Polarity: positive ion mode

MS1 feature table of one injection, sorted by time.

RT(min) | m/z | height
10.64 | 378.815 | 2.7e3
10.64 | 118.066 | 1.3e4
10.64 | 68.994 | 1.3e4
10.64 | 294.865 | 3.4e3
10.64 | 342.839 | 2.9e3
10.65 | 149.957 | 8.6e3
10.65 | 231.907 | 7.6e3
10.65 | 73.532 | 5.2e3
10.65 | 99.987 | 3.4e3
10.65 | 88.510 | 2.6e3
10.65 | 408.784 | 2.6e3
10.66 | 136.463 | 4.8e3
10.66 | 127.458 | 3.5e3
10.66 | 156.041 | 7.6e3
10.66 | 127.967 | 7.2e3
10.67 | 215.924 | 4.7e3
10.67 | 258.887 | 1.3e4
10.67 | 176.971 | 9.4e3
10.67 | 82.015 | 8.4e3
10.67 | 244.949 | 5.4e3
10.67 | 154.004 | 4.4e3
10.67 | 121.964 | 2.6e3
10.68 | 232.927 | 1.1e4
10.68 | 126.961 | 9.7e3
10.68 | 347.818 | 9.3e3
10.68 | 151.035 | 8.3e3
10.68 | 56.967 | 4.6e3
10.68 | 128.477 | 2.9e3
10.68 | 132.964 | 2.8e3
10.68 | 192.939 | 2.4e3
10.68 | 189.963 | 5.4e3
10.69 | 276.899 | 9.6e3
10.69 | 244.946 | 5.9e3
10.69 | 240.968 | 3.2e3
10.69 | 349.851 | 2.6e3
10.69 | 236.939 | 1.1e4
10.69 | 126.102 | 7.9e3
10.69 | 273.951 | 7.0e3
10.69 | 325.870 | 5.2e3
10.70 | 248.900 | 6.5e3
10.70 | 344.872 | 4.4e3
10.70 | 203.918 | 2.9e3
10.70 | 338.900 | 4.0e3
10.70 | 348.887 | 2.7e3
10.71 | 290.945 | 2.9e3
10.71 | 229.139 | 2.6e3
10.71 | 297.872 | 9.1e3
10.71 | 89.941 | 5.2e3
10.71 | 315.880 | 3.6e3
10.72 | 272.936 | 8.2e3
10.72 | 244.949 | 5.2e3
10.72 | 262.915 | 3.2e3
10.72 | 148.977 | 7.2e3
10.73 | 223.990 | 4.0e3
10.73 | 226.955 | 3.7e3
10.73 | 210.938 | 2.7e3
10.73 | 190.933 | 2.4e3
10.73 | 243.919 | 3.0e3
10.73 | 255.010 | 2.5e3
10.74 | 191.941 | 6.1e3
10.74 | 218.151 | 4.8e3
10.75 | 176.555 | 4.1e3
10.76 | 278.027 | 2.9e3
10.77 | 261.895 | 4.4e3
10.77 | 363.898 | 3.1e3
10.77 | 177.953 | 9.8e3
10.77 | 243.922 | 2.6e3
10.78 | 70.013 | 3.5e3
10.78 | 102.013 | 3.4e3
10.78 | 322.872 | 3.2e3
10.80 | 218.977 | 1.2e4
10.80 | 302.928 | 8.0e3
10.80 | 279.913 | 3.2e3
10.81 | 197.173 | 1.2e4
10.81 | 340.884 | 3.0e3
10.82 | 279.092 | 6.9e3
10.82 | 155.992 | 4.1e3
10.82 | 149.479 | 2.4e3
10.83 | 218.974 | 1.4e4
10.83 | 210.936 | 3.6e3
10.83 | 246.864 | 2.9e3
10.84 | 276.895 | 1.0e4
10.84 | 339.067 | 2.5e3
10.84 | 215.924 | 2.9e3
10.84 | 266.878 | 2.8e3
10.85 | 248.904 | 5.7e3
10.85 | 294.867 | 2.8e3
10.85 | 193.927 | 3.0e3
10.86 | 202.997 | 3.3e3
10.86 | 199.976 | 4.7e3
10.86 | 272.929 | 4.1e3
10.87 | 252.968 | 3.3e3
10.87 | 158.483 | 3.0e3
10.87 | 136.952 | 2.5e3
10.88 | 260.922 | 7.7e3
10.88 | 231.904 | 3.6e3
10.88 | 288.923 | 3.4e3
10.88 | 307.905 | 5.5e3
10.89 | 246.861 | 3.8e3
10.89 | 407.829 | 2.5e3
10.89 | 247.891 | 5.6e3
10.89 | 252.971 | 3.8e3
10.90 | 90.008 | 3.1e3
10.90 | 423.796 | 2.6e3
10.90 | 323.879 | 5.0e3
10.91 | 111.972 | 1.3e4
10.91 | 152.996 | 3.8e3
10.91 | 175.535 | 3.4e3
10.91 | 318.898 | 8.9e3
10.91 | 248.900 | 6.3e3
10.91 | 155.989 | 5.2e3
10.92 | 166.470 | 4.8e3
10.92 | 261.898 | 5.1e3
10.93 | 111.976 | 1.2e4
10.93 | 304.896 | 2.7e3
10.94 | 334.871 | 6.8e3
10.94 | 145.957 | 5.5e3
10.94 | 295.881 | 3.9e3
10.94 | 157.464 | 3.6e3
10.95 | 266.878 | 2.8e3
10.95 | 355.040 | 2.5e3
10.95 | 218.974 | 1.1e4
10.95 | 234.949 | 7.1e3
10.96 | 236.942 | 7.6e3
10.96 | 304.889 | 2.6e3
10.96 | 234.946 | 7.3e3
10.96 | 72.938 | 4.2e3
10.97 | 336.908 | 4.6e3
10.97 | 259.895 | 9.4e3
10.98 | 190.967 | 2.6e3
11.00 | 111.971 | 1.2e4
11.00 | 350.835 | 1.1e4
11.00 | 77.037 | 1.1e4
11.00 | 100.112 | 1.0e4
11.00 | 368.842 | 7.2e3
11.00 | 231.903 | 5.4e3
11.00 | 366.370 | 4.2e3
11.00 | 229.140 | 3.5e3
11.00 | 365.831 | 3.0e3
11.01 | 200.995 | 1.3e4
11.01 | 247.894 | 4.9e3
11.01 | 193.929 | 4.1e3
11.02 | 275.888 | 3.0e3
11.02 | 288.920 | 2.7e3
11.02 | 169.046 | 2.7e3
11.02 | 218.974 | 8.3e3
11.03 | 145.956 | 5.3e3
11.04 | 111.971 | 1.1e4
11.04 | 272.929 | 3.3e3
11.04 | 216.089 | 2.9e3
11.06 | 142.972 | 1.3e4
11.06 | 259.895 | 7.4e3
11.06 | 266.882 | 2.4e3
11.07 | 142.964 | 1.2e4
11.07 | 261.898 | 4.6e3
11.07 | 232.927 | 3.6e3
11.07 | 288.923 | 2.4e3
11.07 | 305.900 | 5.4e3
11.07 | 247.891 | 4.1e3
11.08 | 165.981 | 3.7e3
11.08 | 231.907 | 3.1e3
11.08 | 290.941 | 2.5e3
11.10 | 272.929 | 3.5e3
11.10 | 237.074 | 2.8e3
11.13 | 279.910 | 3.3e3
11.13 | 306.931 | 2.8e3
11.13 | 231.907 | 3.2e3
11.13 | 321.896 | 2.7e3
11.14 | 276.895 | 6.6e3
11.14 | 260.922 | 4.9e3
11.16 | 276.899 | 6.2e3
11.18 | 232.927 | 4.0e3
11.19 | 255.010 | 2.4e3
11.19 | 166.470 | 2.5e3
11.20 | 104.008 | 2.4e3
11.21 | 260.925 | 4.1e3
11.21 | 155.977 | 4.4e3
11.22 | 334.874 | 3.0e3
11.22 | 257.975 | 3.0e3
11.25 | 237.074 | 3.5e3
11.25 | 241.979 | 2.5e3
11.26 | 247.894 | 4.1e3
11.26 | 145.000 | 2.7e3
11.26 | 260.922 | 3.8e3
11.27 | 218.971 | 5.1e3
11.27 | 276.895 | 4.5e3
11.27 | 232.927 | 4.2e3
11.27 | 257.979 | 3.8e3
11.28 | 155.978 | 4.0e3
11.29 | 279.907 | 3.8e3
11.30 | 236.942 | 7.2e3
11.30 | 247.891 | 3.9e3
11.31 | 255.010 | 2.5e3
11.32 | 220.166 | 3.8e3
11.32 | 258.887 | 3.4e3
11.32 | 323.876 | 2.4e3
11.32 | 218.974 | 5.0e3
11.32 | 261.898 | 3.9e3
11.32 | 145.003 | 3.0e3
11.33 | 272.936 | 3.7e3
11.33 | 276.895 | 4.3e3
11.33 | 102.012 | 2.4e3
11.34 | 220.023 | 4.3e3
11.34 | 272.929 | 3.3e3
11.34 | 169.046 | 2.7e3
11.34 | 248.897 | 3.6e3
11.36 | 273.951 | 1.2e4
11.36 | 272.933 | 3.8e3
11.37 | 237.074 | 3.8e3
11.37 | 260.922 | 3.6e3
11.38 | 273.955 | 1.3e4
11.38 | 259.895 | 3.0e3
11.39 | 248.900 | 3.7e3
11.40 | 237.077 | 3.8e3
11.41 | 260.925 | 3.9e3
11.41 | 276.899 | 3.6e3
11.43 | 261.895 | 3.9e3
11.43 | 272.936 | 3.7e3
11.43 | 216.086 | 3.2e3
11.44 | 126.957 | 4.1e3
11.45 | 230.889 | 1.1e4
11.46 | 273.951 | 1.2e4
11.46 | 266.878 | 2.7e3
11.47 | 274.965 | 2.5e3
11.47 | 220.169 | 4.0e3
11.48 | 111.968 | 4.8e3
11.48 | 306.931 | 2.7e3
11.48 | 220.026 | 4.1e3
11.48 | 126.992 | 3.5e3
11.49 | 219.899 | 4.5e3
11.50 | 198.939 | 1.5e4
11.50 | 100.111 | 1.1e4
11.50 | 188.918 | 1.1e4
11.50 | 350.832 | 8.7e3
11.50 | 231.907 | 8.4e3
11.50 | 368.846 | 6.2e3
11.50 | 427.995 | 3.9e3
11.50 | 192.939 | 3.8e3
11.50 | 317.053 | 3.2e3
11.50 | 216.951 | 2.7e3
11.51 | 218.974 | 4.7e3
11.51 | 261.898 | 3.6e3
11.51 | 255.010 | 2.6e3
11.53 | 260.922 | 3.6e3
11.54 | 176.554 | 3.4e3
11.55 | 220.166 | 4.0e3
11.56 | 220.023 | 4.2e3
11.56 | 272.933 | 3.8e3
11.59 | 176.556 | 3.6e3
11.60 | 231.904 | 4.1e3
11.61 | 273.951 | 1.2e4
11.62 | 248.897 | 3.2e3
11.63 | 257.975 | 4.6e3
11.64 | 247.894 | 3.3e3
11.66 | 279.089 | 4.9e3
11.66 | 255.006 | 3.0e3
11.67 | 126.990 | 3.9e3
11.69 | 220.023 | 5.7e3
11.71 | 257.975 | 5.0e3
11.71 | 248.900 | 2.6e3
11.71 | 255.942 | 7.5e3
11.72 | 273.951 | 1.2e4
11.73 | 169.044 | 2.8e3
11.73 | 219.896 | 3.9e3
11.75 | 241.976 | 2.9e3
11.76 | 200.998 | 3.3e3
11.77 | 220.020 | 4.9e3
11.77 | 218.974 | 3.5e3
11.78 | 255.945 | 7.3e3
11.78 | 219.899 | 3.8e3
11.78 | 176.969 | 2.7e3
11.79 | 279.092 | 5.8e3
11.80 | 255.010 | 3.2e3
11.81 | 257.975 | 5.4e3
11.81 | 126.994 | 3.6e3
11.81 | 219.896 | 3.6e3
11.82 | 255.942 | 7.7e3
11.83 | 272.936 | 3.7e3
11.83 | 218.974 | 3.4e3
11.86 | 230.889 | 6.7e3
11.86 | 237.077 | 4.4e3
11.86 | 279.910 | 4.3e3
11.86 | 162.007 | 4.0e3
11.86 | 247.891 | 3.1e3
11.87 | 241.979 | 3.1e3
11.88 | 279.907 | 3.8e3
11.88 | 126.994 | 3.5e3
11.89 | 216.089 | 3.2e3
11.89 | 279.089 | 5.0e3
11.89 | 274.965 | 3.2e3
11.91 | 145.000 | 3.6e3
11.92 | 255.010 | 3.0e3
11.96 | 273.951 | 1.2e4
11.97 | 260.922 | 2.6e3
